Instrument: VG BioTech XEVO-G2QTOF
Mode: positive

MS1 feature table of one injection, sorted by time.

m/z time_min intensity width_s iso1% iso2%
496.339 10.31 6.8e2 2 - -
201.977 10.31 3.4e2 2 - -
102.128 10.32 7.2e2 1 - -
143.957 10.32 4.5e2 1 - -
90.499 10.32 5.1e2 1 - -
195.995 10.32 4.6e2 1 - -
523.369 10.33 4.5e2 1 - -
178.993 10.34 3.4e2 1 - -
186.958 10.34 3.8e2 2 - -
522.367 10.34 4.7e2 1 - -
144.982 10.34 3.6e2 1 - -
223.988 10.35 7.3e2 1 - -
99.512 10.35 3.9e2 1 - -
301.141 10.35 5.8e2 2 - -
279.160 10.35 5.6e2 6 - -
171.147 10.35 3.8e2 1 - -
182.987 10.36 3.9e2 4 - -
276.053 10.36 6.0e2 1 - -
496.339 10.36 5.7e2 1 - -
195.994 10.36 4.4e2 3 - -
89.507 10.37 6.3e2 4 - -
99.514 10.37 5.7e2 1 - -
158.958 10.38 4.6e2 2 - -
178.991 10.38 4.3e2 4 - -
132.533 10.38 3.6e2 3 - -
143.957 10.38 4.2e2 1 - -
131.535 10.41 7.0e2 3 - -
141.959 10.41 3.5e2 2 - -
276.054 10.41 7.0e2 2 - -
301.143 10.41 5.6e2 3 - -
150.026 10.41 3.4e2 3 - -
223.990 10.41 8.4e2 5 - -
171.151 10.41 4.0e2 1 - -
577.518 10.42 3.6e2 3 36 -
158.962 10.42 5.3e2 3 - -
89.509 10.43 6.2e2 1 - -
205.089 10.43 4.1e2 1 - -
91.506 10.43 6.7e2 1 - -
339.656 10.44 5.9e2 2 - -
171.148 10.44 3.4e2 2 - -
160.981 10.45 4.3e2 1 - -
201.977 10.46 3.5e2 1 - -
114.017 10.46 3.8e2 6 - -
142.991 10.47 4.1e2 0 - -
171.151 10.47 3.6e2 2 - -
160.983 10.47 3.5e2 1 - -
144.985 10.47 3.4e2 2 - -
223.987 10.48 7.8e2 1 - -
156.991 10.48 4.7e2 3 - -
496.344 10.48 3.8e2 0 - -
186.956 10.48 3.7e2 2 - -
182.985 10.48 4.0e2 2 - -
284.913 10.48 5.2e2 1 - -
158.962 10.49 6.1e2 3 - -
186.960 10.49 3.6e2 2 - -
99.512 10.50 5.2e2 0 - -
195.994 10.50 3.8e2 4 - -
178.991 10.50 3.5e2 1 - -
142.992 10.51 4.7e2 2 - -
91.497 10.51 3.4e2 2 - -
149.024 10.51 6.7e2 1 - -
90.498 10.51 5.3e2 2 - -
174.956 10.51 3.8e2 1 - -
201.976 10.52 3.9e2 3 - -
99.513 10.53 5.1e2 4 - -
284.911 10.53 8.0e2 10 - -
256.918 10.54 3.5e2 1 - -
223.987 10.54 7.0e2 1 - -
89.508 10.54 5.6e2 3 - -
178.992 10.54 3.9e2 2 - -
182.989 10.54 3.9e2 1 - -
307.117 10.56 7.4e2 1 - -
307.122 10.56 6.3e2 1 - -
89.507 10.56 4.9e2 1 - -
114.018 10.57 3.9e2 3 - -
90.493 10.57 4.8e2 1 - -
110.522 10.58 3.6e2 2 - -
89.509 10.58 3.7e2 1 - -
174.957 10.58 3.5e2 4 - -
141.959 10.58 3.4e2 1 - -
468.303 10.59 4.3e2 1 - -
195.995 10.59 4.2e2 1 - -
201.973 10.60 4.0e2 1 - -
511.355 10.61 3.4e2 3 - -
256.919 10.61 4.3e2 1 - -
171.149 10.61 4.0e2 2 - -
156.990 10.61 4.6e2 3 17 -
91.498 10.61 4.5e2 1 - -
182.985 10.61 4.7e2 5 - -
178.992 10.62 4.8e2 1 - -
702.395 10.62 4.2e2 1 - -
201.978 10.62 4.0e2 1 - -
131.534 10.62 8.1e2 3 - -
144.981 10.62 3.6e2 1 - -
160.983 10.62 3.4e2 2 - -
109.522 10.63 4.2e2 1 - -
702.403 10.63 4.0e2 2 - -
286.907 10.63 3.4e2 1 - -
142.992 10.64 4.8e2 1 - -
143.960 10.64 4.9e2 7 - -
